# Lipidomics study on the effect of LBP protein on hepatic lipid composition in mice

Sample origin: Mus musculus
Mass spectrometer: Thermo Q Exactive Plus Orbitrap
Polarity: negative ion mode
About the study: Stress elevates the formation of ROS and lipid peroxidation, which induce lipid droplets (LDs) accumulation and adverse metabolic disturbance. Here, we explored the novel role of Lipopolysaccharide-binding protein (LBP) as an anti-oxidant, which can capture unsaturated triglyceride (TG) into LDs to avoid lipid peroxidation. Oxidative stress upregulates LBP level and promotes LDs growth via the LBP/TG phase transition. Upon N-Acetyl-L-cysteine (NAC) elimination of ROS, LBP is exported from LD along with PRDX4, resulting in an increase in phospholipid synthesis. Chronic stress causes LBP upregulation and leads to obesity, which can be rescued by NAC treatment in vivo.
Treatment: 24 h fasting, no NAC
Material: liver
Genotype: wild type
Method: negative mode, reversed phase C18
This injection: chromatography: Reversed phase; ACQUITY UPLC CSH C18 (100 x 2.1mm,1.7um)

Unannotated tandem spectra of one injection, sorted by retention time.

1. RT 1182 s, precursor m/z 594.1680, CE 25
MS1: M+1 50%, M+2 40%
ions:
  - mz: 78.662
    intensity: 76
  - mz: 83.683
    intensity: 66
  - mz: 87.648
    intensity: 86
  - mz: 87.735
    intensity: 71
  - mz: 261.893
    intensity: 100

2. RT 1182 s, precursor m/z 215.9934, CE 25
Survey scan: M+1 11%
ions:
  - mz: 125.872
    intensity: 1
  - mz: 144.008
    intensity: 2
  - mz: 157.862
    intensity: 1
  - mz: 215.993
    intensity: 100

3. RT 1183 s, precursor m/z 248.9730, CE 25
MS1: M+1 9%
ions:
  - mz: 112.985
    intensity: 1
  - mz: 248.973
    intensity: 100

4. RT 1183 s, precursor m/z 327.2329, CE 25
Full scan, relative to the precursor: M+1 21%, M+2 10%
ions:
  - mz: 75.008
    intensity: 16
  - mz: 110.940
    intensity: 12
  - mz: 229.195
    intensity: 11
  - mz: 283.245
    intensity: 58
  - mz: 301.210
    intensity: 29
  - mz: 323.800
    intensity: 12
  - mz: 327.230
    intensity: 100

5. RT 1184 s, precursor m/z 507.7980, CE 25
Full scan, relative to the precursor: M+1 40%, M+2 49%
ions:
  - mz: 187.995
    intensity: 86
  - mz: 216.004
    intensity: 91
  - mz: 306.851
    intensity: 79
  - mz: 329.790
    intensity: 77
  - mz: 339.091
    intensity: 86
  - mz: 349.764
    intensity: 87
  - mz: 405.800
    intensity: 100
  - mz: 439.941
    intensity: 86
  - mz: 470.522
    intensity: 83
  - mz: 476.156
    intensity: 84

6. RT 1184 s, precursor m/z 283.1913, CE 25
ions:
  - mz: 212.819
    intensity: 40
  - mz: 221.191
    intensity: 49
  - mz: 239.203
    intensity: 52
  - mz: 240.871
    intensity: 88
  - mz: 265.181
    intensity: 100

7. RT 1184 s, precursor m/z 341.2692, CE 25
ions:
  - mz: 75.008
    intensity: 100
  - mz: 115.920
    intensity: 36
  - mz: 222.841
    intensity: 41
  - mz: 239.041
    intensity: 38
  - mz: 281.088
    intensity: 44
  - mz: 283.264
    intensity: 50
  - mz: 297.244
    intensity: 89
  - mz: 299.098
    intensity: 26
  - mz: 301.202
    intensity: 40
  - mz: 301.241
    intensity: 44

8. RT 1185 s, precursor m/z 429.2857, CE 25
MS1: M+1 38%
ions:
  - mz: 83.049
    intensity: 100
  - mz: 88.125
    intensity: 58
  - mz: 99.008
    intensity: 99
  - mz: 130.968
    intensity: 57
  - mz: 382.405
    intensity: 57
  - mz: 429.280
    intensity: 99

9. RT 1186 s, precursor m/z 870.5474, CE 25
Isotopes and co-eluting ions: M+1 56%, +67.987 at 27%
ions:
  - mz: 103.645
    intensity: 38
  - mz: 112.984
    intensity: 100
  - mz: 190.673
    intensity: 46
  - mz: 230.335
    intensity: 83
  - mz: 298.290
    intensity: 38
  - mz: 682.112
    intensity: 58

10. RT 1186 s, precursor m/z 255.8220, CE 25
ions:
  - mz: 112.984
    intensity: 3
  - mz: 219.845
    intensity: 100
  - mz: 255.822
    intensity: 7

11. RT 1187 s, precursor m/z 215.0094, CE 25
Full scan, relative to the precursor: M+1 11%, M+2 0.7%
ions:
  - mz: 182.859
    intensity: 2
  - mz: 215.009
    intensity: 100

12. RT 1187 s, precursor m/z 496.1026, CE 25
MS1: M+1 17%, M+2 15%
ions:
  - mz: 110.933
    intensity: 12
  - mz: 191.817
    intensity: 12
  - mz: 222.850
    intensity: 21
  - mz: 224.847
    intensity: 12
  - mz: 226.754
    intensity: 33
  - mz: 301.220
    intensity: 21
  - mz: 387.216
    intensity: 11
  - mz: 458.129
    intensity: 100
  - mz: 460.126
    intensity: 86
  - mz: 496.104
    intensity: 93

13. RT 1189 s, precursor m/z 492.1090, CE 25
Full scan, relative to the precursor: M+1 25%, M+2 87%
ions:
  - mz: 169.130
    intensity: 2
  - mz: 220.853
    intensity: 24
  - mz: 444.358
    intensity: 2
  - mz: 452.887
    intensity: 3
  - mz: 456.133
    intensity: 100
  - mz: 492.108
    intensity: 47

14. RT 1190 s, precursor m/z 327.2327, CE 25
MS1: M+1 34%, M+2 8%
ions:
  - mz: 75.008
    intensity: 17
  - mz: 89.023
    intensity: 12
  - mz: 181.981
    intensity: 11
  - mz: 190.928
    intensity: 15
  - mz: 283.243
    intensity: 55
  - mz: 301.243
    intensity: 12
  - mz: 327.229
    intensity: 100

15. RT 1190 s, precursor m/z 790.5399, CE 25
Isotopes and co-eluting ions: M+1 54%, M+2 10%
ions:
  - mz: 98.870
    intensity: 13
  - mz: 217.080
    intensity: 12
  - mz: 283.263
    intensity: 55
  - mz: 327.233
    intensity: 100
  - mz: 463.980
    intensity: 13
  - mz: 480.310
    intensity: 19
  - mz: 790.544
    intensity: 56

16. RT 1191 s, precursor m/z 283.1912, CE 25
ions:
  - mz: 240.871
    intensity: 50
  - mz: 265.180
    intensity: 100

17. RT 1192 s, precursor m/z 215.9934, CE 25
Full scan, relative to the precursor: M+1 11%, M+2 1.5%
ions:
  - mz: 125.872
    intensity: 1
  - mz: 144.008
    intensity: 2
  - mz: 157.862
    intensity: 1
  - mz: 215.993
    intensity: 100

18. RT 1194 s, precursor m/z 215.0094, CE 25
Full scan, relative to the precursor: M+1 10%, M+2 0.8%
ions:
  - mz: 182.859
    intensity: 2
  - mz: 215.009
    intensity: 100

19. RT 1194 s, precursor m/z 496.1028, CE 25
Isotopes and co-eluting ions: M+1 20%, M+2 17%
ions:
  - mz: 110.946
    intensity: 10
  - mz: 222.850
    intensity: 23
  - mz: 224.848
    intensity: 11
  - mz: 240.768
    intensity: 11
  - mz: 301.229
    intensity: 36
  - mz: 458.130
    intensity: 96
  - mz: 460.129
    intensity: 86
  - mz: 464.341
    intensity: 10
  - mz: 496.101
    intensity: 100

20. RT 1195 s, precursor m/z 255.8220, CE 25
ions:
  - mz: 112.984
    intensity: 2
  - mz: 219.845
    intensity: 100
  - mz: 219.951
    intensity: 2
  - mz: 255.822
    intensity: 7

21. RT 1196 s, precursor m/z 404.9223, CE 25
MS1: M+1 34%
ions:
  - mz: 146.975
    intensity: 35
  - mz: 202.929
    intensity: 100
  - mz: 219.845
    intensity: 41
  - mz: 228.218
    intensity: 65
  - mz: 301.230
    intensity: 57

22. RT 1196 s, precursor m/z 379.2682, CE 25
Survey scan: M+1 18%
ions:
  - mz: 95.952
    intensity: 20
  - mz: 125.851
    intensity: 19
  - mz: 195.127
    intensity: 22
  - mz: 250.880
    intensity: 23
  - mz: 301.218
    intensity: 100

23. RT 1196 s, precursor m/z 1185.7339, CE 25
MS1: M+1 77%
ions:
  - mz: 152.174
    intensity: 31
  - mz: 152.995
    intensity: 100
  - mz: 264.321
    intensity: 26
  - mz: 279.233
    intensity: 60
  - mz: 301.219
    intensity: 80
  - mz: 415.224
    intensity: 29
  - mz: 433.234
    intensity: 40
  - mz: 588.631
    intensity: 26
  - mz: 695.465
    intensity: 27
  - mz: 1185.744
    intensity: 43

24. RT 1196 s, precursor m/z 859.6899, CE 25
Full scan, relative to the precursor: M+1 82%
ions:
  - mz: 138.920
    intensity: 11
  - mz: 251.782
    intensity: 13
  - mz: 552.689
    intensity: 12
  - mz: 673.942
    intensity: 15
  - mz: 689.835
    intensity: 14
  - mz: 763.755
    intensity: 12
  - mz: 771.039
    intensity: 16
  - mz: 799.670
    intensity: 100

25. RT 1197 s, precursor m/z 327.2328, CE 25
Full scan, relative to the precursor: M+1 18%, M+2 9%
ions:
  - mz: 75.008
    intensity: 35
  - mz: 104.054
    intensity: 12
  - mz: 283.242
    intensity: 64
  - mz: 295.675
    intensity: 16
  - mz: 301.199
    intensity: 20
  - mz: 301.234
    intensity: 47
  - mz: 327.228
    intensity: 100

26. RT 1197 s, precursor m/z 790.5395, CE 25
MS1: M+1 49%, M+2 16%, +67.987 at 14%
ions:
  - mz: 197.213
    intensity: 13
  - mz: 283.236
    intensity: 22
  - mz: 283.265
    intensity: 51
  - mz: 301.240
    intensity: 15
  - mz: 327.233
    intensity: 100
  - mz: 425.884
    intensity: 14
  - mz: 480.307
    intensity: 19
  - mz: 694.636
    intensity: 15
  - mz: 715.323
    intensity: 15
  - mz: 790.534
    intensity: 68

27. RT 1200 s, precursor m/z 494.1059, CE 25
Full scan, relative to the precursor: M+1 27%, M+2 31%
ions:
  - mz: 169.907
    intensity: 4
  - mz: 219.891
    intensity: 3
  - mz: 220.853
    intensity: 9
  - mz: 222.849
    intensity: 22
  - mz: 262.017
    intensity: 3
  - mz: 301.219
    intensity: 10
  - mz: 456.133
    intensity: 49
  - mz: 458.130
    intensity: 100
  - mz: 458.203
    intensity: 5
  - mz: 494.105
    intensity: 59

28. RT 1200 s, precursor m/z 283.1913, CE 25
ions:
  - mz: 110.948
    intensity: 34
  - mz: 212.109
    intensity: 34
  - mz: 221.190
    intensity: 67
  - mz: 227.171
    intensity: 92
  - mz: 239.202
    intensity: 47
  - mz: 240.870
    intensity: 100
  - mz: 265.180
    intensity: 73

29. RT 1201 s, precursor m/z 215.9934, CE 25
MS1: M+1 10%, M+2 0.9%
ions:
  - mz: 125.873
    intensity: 1
  - mz: 144.008
    intensity: 2
  - mz: 157.862
    intensity: 1
  - mz: 215.993
    intensity: 100

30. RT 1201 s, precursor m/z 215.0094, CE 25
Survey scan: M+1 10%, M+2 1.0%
ions:
  - mz: 182.859
    intensity: 2
  - mz: 215.009
    intensity: 100

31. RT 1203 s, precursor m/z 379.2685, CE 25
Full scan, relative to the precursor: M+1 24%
ions:
  - mz: 75.168
    intensity: 53
  - mz: 126.233
    intensity: 60
  - mz: 163.703
    intensity: 51
  - mz: 174.957
    intensity: 64
  - mz: 301.206
    intensity: 100
  - mz: 301.236
    intensity: 70

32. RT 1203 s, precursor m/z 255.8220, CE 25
ions:
  - mz: 112.985
    intensity: 3
  - mz: 219.845
    intensity: 100
  - mz: 219.949
    intensity: 3
  - mz: 255.822
    intensity: 7

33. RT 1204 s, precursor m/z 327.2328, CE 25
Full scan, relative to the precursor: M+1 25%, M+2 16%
ions:
  - mz: 75.008
    intensity: 23
  - mz: 92.049
    intensity: 13
  - mz: 190.813
    intensity: 16
  - mz: 194.141
    intensity: 18
  - mz: 283.244
    intensity: 79
  - mz: 301.199
    intensity: 19
  - mz: 301.232
    intensity: 28
  - mz: 327.229
    intensity: 100

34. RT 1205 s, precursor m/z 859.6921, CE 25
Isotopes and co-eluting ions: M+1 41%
ions:
  - mz: 92.993
    intensity: 11
  - mz: 119.130
    intensity: 12
  - mz: 151.948
    intensity: 11
  - mz: 168.041
    intensity: 18
  - mz: 226.765
    intensity: 32
  - mz: 301.227
    intensity: 21
  - mz: 426.291
    intensity: 12
  - mz: 455.462
    intensity: 12
  - mz: 542.592
    intensity: 12
  - mz: 799.666
    intensity: 100

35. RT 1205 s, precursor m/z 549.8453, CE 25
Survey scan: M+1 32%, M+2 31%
ions:
  - mz: 87.946
    intensity: 69
  - mz: 110.941
    intensity: 85
  - mz: 168.058
    intensity: 74
  - mz: 277.874
    intensity: 95
  - mz: 308.087
    intensity: 100

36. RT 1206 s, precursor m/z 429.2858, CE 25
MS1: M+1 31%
ions:
  - mz: 88.873
    intensity: 59
  - mz: 99.008
    intensity: 100
  - mz: 110.944
    intensity: 51
  - mz: 282.872
    intensity: 61
  - mz: 429.280
    intensity: 68

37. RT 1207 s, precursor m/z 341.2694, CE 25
ions:
  - mz: 75.008
    intensity: 100
  - mz: 115.919
    intensity: 29
  - mz: 158.975
    intensity: 22
  - mz: 222.840
    intensity: 39
  - mz: 239.041
    intensity: 60
  - mz: 281.088
    intensity: 38
  - mz: 283.264
    intensity: 37
  - mz: 297.244
    intensity: 52
  - mz: 301.217
    intensity: 37
  - mz: 341.269
    intensity: 34

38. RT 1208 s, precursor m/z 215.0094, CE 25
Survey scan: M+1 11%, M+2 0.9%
ions:
  - mz: 182.859
    intensity: 2
  - mz: 215.009
    intensity: 100

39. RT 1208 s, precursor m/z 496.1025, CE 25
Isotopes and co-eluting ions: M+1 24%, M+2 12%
ions:
  - mz: 110.948
    intensity: 12
  - mz: 133.834
    intensity: 9
  - mz: 172.131
    intensity: 9
  - mz: 222.851
    intensity: 19
  - mz: 224.846
    intensity: 11
  - mz: 231.123
    intensity: 12
  - mz: 458.129
    intensity: 100
  - mz: 460.129
    intensity: 65
  - mz: 496.104
    intensity: 86

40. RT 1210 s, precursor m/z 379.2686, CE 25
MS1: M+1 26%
ions:
  - mz: 143.769
    intensity: 43
  - mz: 301.205
    intensity: 100

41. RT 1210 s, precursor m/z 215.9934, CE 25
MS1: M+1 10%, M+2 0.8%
ions:
  - mz: 125.872
    intensity: 1
  - mz: 144.008
    intensity: 2
  - mz: 157.861
    intensity: 1
  - mz: 215.993
    intensity: 100

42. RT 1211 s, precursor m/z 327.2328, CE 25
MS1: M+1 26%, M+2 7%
ions:
  - mz: 75.008
    intensity: 38
  - mz: 146.937
    intensity: 26
  - mz: 196.808
    intensity: 20
  - mz: 201.085
    intensity: 20
  - mz: 269.211
    intensity: 28
  - mz: 283.243
    intensity: 100
  - mz: 301.209
    intensity: 63

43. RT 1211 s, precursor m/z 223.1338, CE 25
ions:
  - mz: 146.897
    intensity: 41
  - mz: 161.885
    intensity: 64
  - mz: 162.893
    intensity: 100
  - mz: 176.836
    intensity: 28
  - mz: 179.071
    intensity: 10
  - mz: 179.107
    intensity: 23
  - mz: 181.123
    intensity: 19
  - mz: 190.888
    intensity: 75
  - mz: 200.814
    intensity: 8
  - mz: 223.133
    intensity: 60

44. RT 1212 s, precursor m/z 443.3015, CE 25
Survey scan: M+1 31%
ions:
  - mz: 102.956
    intensity: 33
  - mz: 113.023
    intensity: 100
  - mz: 152.032
    intensity: 23
  - mz: 301.231
    intensity: 82

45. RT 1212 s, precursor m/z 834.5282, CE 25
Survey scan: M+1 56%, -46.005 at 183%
ions:
  - mz: 103.981
    intensity: 33
  - mz: 110.932
    intensity: 37
  - mz: 144.891
    intensity: 42
  - mz: 283.265
    intensity: 49
  - mz: 303.232
    intensity: 100
  - mz: 766.535
    intensity: 68

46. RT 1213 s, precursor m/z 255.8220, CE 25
ions:
  - mz: 112.985
    intensity: 3
  - mz: 217.849
    intensity: 2
  - mz: 219.845
    intensity: 100
  - mz: 219.950
    intensity: 3
  - mz: 255.822
    intensity: 7

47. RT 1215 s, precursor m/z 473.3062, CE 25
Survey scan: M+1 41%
ions:
  - mz: 127.147
    intensity: 14
  - mz: 301.212
    intensity: 47
  - mz: 473.302
    intensity: 100

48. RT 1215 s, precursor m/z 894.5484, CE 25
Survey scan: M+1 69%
ions:
  - mz: 85.254
    intensity: 46
  - mz: 94.229
    intensity: 39
  - mz: 98.267
    intensity: 50
  - mz: 112.985
    intensity: 100
  - mz: 388.514
    intensity: 47
  - mz: 668.375
    intensity: 54
  - mz: 812.667
    intensity: 57

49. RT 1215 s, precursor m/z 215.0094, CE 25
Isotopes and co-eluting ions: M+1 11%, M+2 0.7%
ions:
  - mz: 182.859
    intensity: 1
  - mz: 215.009
    intensity: 100

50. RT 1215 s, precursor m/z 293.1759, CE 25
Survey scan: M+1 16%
ions:
  - mz: 193.159
    intensity: 14
  - mz: 208.064
    intensity: 14
  - mz: 220.146
    intensity: 17
  - mz: 221.154
    intensity: 72
  - mz: 236.077
    intensity: 2
  - mz: 236.105
    intensity: 100
  - mz: 236.133
    intensity: 2
  - mz: 249.186
    intensity: 7
  - mz: 293.178
    intensity: 63

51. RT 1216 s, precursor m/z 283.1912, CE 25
ions:
  - mz: 152.024
    intensity: 37
  - mz: 162.081
    intensity: 42
  - mz: 230.058
    intensity: 37
  - mz: 239.202
    intensity: 45
  - mz: 240.871
    intensity: 100
  - mz: 265.180
    intensity: 94

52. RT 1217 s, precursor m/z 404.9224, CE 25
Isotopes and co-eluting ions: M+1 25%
ions:
  - mz: 110.934
    intensity: 21
  - mz: 128.124
    intensity: 22
  - mz: 202.930
    intensity: 100
  - mz: 228.225
    intensity: 30
  - mz: 300.871
    intensity: 23
  - mz: 301.231
    intensity: 23
  - mz: 303.669
    intensity: 20
  - mz: 306.114
    intensity: 20
  - mz: 331.268
    intensity: 25

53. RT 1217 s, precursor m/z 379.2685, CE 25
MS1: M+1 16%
ions:
  - mz: 125.961
    intensity: 70
  - mz: 141.086
    intensity: 69
  - mz: 289.788
    intensity: 72
  - mz: 301.207
    intensity: 100
  - mz: 327.124
    intensity: 78

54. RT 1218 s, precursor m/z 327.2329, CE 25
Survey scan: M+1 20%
ions:
  - mz: 75.008
    intensity: 27
  - mz: 78.940
    intensity: 14
  - mz: 261.805
    intensity: 16
  - mz: 283.243
    intensity: 59
  - mz: 301.225
    intensity: 44
  - mz: 327.229
    intensity: 100

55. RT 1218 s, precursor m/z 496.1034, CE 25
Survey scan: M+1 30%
ions:
  - mz: 104.952
    intensity: 17
  - mz: 108.961
    intensity: 19
  - mz: 117.956
    intensity: 20
  - mz: 301.211
    intensity: 28
  - mz: 458.129
    intensity: 100
  - mz: 460.127
    intensity: 75
  - mz: 496.106
    intensity: 85

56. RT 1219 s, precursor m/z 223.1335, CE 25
ions:
  - mz: 110.941
    intensity: 8
  - mz: 146.897
    intensity: 29
  - mz: 161.885
    intensity: 56
  - mz: 162.892
    intensity: 100
  - mz: 176.836
    intensity: 17
  - mz: 179.071
    intensity: 9
  - mz: 179.107
    intensity: 17
  - mz: 181.123
    intensity: 14
  - mz: 190.888
    intensity: 70
  - mz: 223.134
    intensity: 55

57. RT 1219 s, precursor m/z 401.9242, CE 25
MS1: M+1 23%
ions:
  - mz: 78.866
    intensity: 20
  - mz: 78.873
    intensity: 19
  - mz: 119.335
    intensity: 20
  - mz: 263.890
    intensity: 66
  - mz: 301.229
    intensity: 100

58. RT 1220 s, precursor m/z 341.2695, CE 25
ions:
  - mz: 75.008
    intensity: 100
  - mz: 89.023
    intensity: 28
  - mz: 158.974
    intensity: 27
  - mz: 222.840
    intensity: 36
  - mz: 228.841
    intensity: 30
  - mz: 239.041
    intensity: 53
  - mz: 281.088
    intensity: 52
  - mz: 297.244
    intensity: 74
  - mz: 301.226
    intensity: 29
  - mz: 341.271
    intensity: 45

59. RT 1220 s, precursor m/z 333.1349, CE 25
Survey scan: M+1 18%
ions:
  - mz: 112.985
    intensity: 15
  - mz: 144.903
    intensity: 10
  - mz: 242.825
    intensity: 21
  - mz: 265.148
    intensity: 100
  - mz: 301.211
    intensity: 27
  - mz: 304.700
    intensity: 9

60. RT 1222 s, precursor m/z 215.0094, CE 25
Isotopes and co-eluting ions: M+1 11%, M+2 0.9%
ions:
  - mz: 182.859
    intensity: 1
  - mz: 215.009
    intensity: 100
